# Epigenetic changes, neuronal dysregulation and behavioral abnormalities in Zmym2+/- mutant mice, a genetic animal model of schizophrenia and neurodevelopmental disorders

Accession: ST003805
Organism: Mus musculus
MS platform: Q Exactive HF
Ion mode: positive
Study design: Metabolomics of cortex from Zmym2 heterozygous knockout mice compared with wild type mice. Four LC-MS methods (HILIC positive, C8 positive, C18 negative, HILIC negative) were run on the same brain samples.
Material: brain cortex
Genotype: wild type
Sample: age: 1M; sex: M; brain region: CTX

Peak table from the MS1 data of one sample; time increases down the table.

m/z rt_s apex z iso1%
266.173 148 8.9e5 1 12
453.369 148 6.9e5 1 27
242.175 148 4.1e5 1 18
259.238 148 3.7e5 1 15
191.128 148 3.5e5 - -
131.107 148 3.0e5 - -
224.186 148 5.7e5 1 14
289.249 149 1.1e6 1 18
243.207 149 1.0e6 1 14
74.097 149 6.2e5 - -
279.093 149 3.5e5 1 22
100.076 149 2.8e6 - -
125.071 149 1.1e6 - -
424.363 149 1.0e6 1 22
114.067 149 8.9e5 - -
198.149 149 6.1e5 - -
196.170 150 1.3e6 - -
166.098 150 1.1e6 - -
186.149 151 6.1e5 - -
172.133 151 1.4e6 - -
198.149 151 2.2e6 1 11
216.160 151 1.6e6 1 12
178.108 151 6.3e5 1 8
144.982 151 4.5e5 - -
102.055 153 4.4e5 - -
196.170 154 1.3e6 - -
123.056 154 2.8e5 - -
192.051 154 3.4e5 - -
100.076 155 2.2e6 - -
155.107 155 8.5e5 - -
368.082 155 4.1e5 1 14
184.133 155 3.0e5 1 12
109.101 156 6.8e5 - -
214.180 157 9.4e5 - -
282.082 157 5.0e5 1 9
453.369 157 2.8e5 - -
100.076 160 2.2e6 - -
288.253 160 1.8e6 1 17
198.186 162 2.3e6 - -
100.076 162 2.2e6 - -
216.196 162 2.0e6 1 12
125.071 162 9.1e5 - -
170.118 162 1.9e6 - -
158.118 162 2.9e5 - -
216.196 164 1.6e6 - -
170.118 164 1.8e6 1 10
188.128 164 8.7e5 1 10
251.185 167 9.0e5 - -
113.035 169 6.1e5 1 4
482.405 169 4.0e5 - -
198.186 169 2.3e6 - -
196.170 170 1.3e6 - -
114.067 170 8.1e5 - -
125.071 171 1.0e6 - -
468.390 171 5.8e5 1 26
100.076 171 2.3e6 - -
179.128 171 4.0e5 - -
193.144 174 1.0e6 - -
125.071 175 1.0e6 - -
198.185 175 2.3e6 - -
196.170 175 1.3e6 - -
114.067 175 7.5e5 - -
125.071 177 9.9e5 - -
100.076 178 2.4e6 - -
248.186 178 4.9e5 - -
196.170 179 1.4e6 - -
114.067 179 7.6e5 - -
198.186 179 2.2e6 - -
74.097 180 3.3e5 - -
126.092 180 3.2e5 1 11
100.076 181 2.4e6 - -
179.128 181 2.8e5 - -
212.165 182 4.6e5 - -
158.027 182 3.1e5 - -
221.121 183 2.2e6 - -
437.374 183 2.5e6 1 29
198.186 183 2.4e6 1 1
125.071 183 1.1e6 - -
202.108 183 2.8e5 - -
196.170 184 1.4e6 - -
114.067 184 8.2e5 - -
100.076 185 2.6e6 - -
423.358 185 5.4e5 - -
196.170 186 1.4e6 - -
237.170 187 9.4e5 - -
123.092 187 5.9e5 - -
113.035 188 2.4e6 - -
196.170 188 1.4e6 - -
74.097 188 3.5e5 - -
245.077 188 6.3e5 - -
113.035 190 2.7e6 - -
216.086 190 3.3e5 - -
114.067 190 7.6e5 - -
202.108 190 3.1e5 - -
196.170 190 1.4e6 - -
123.092 190 6.4e5 1 8
125.071 191 1.1e6 - -
196.155 191 3.3e5 - -
728.604 191 7.6e5 1 46
409.342 191 3.8e5 - -
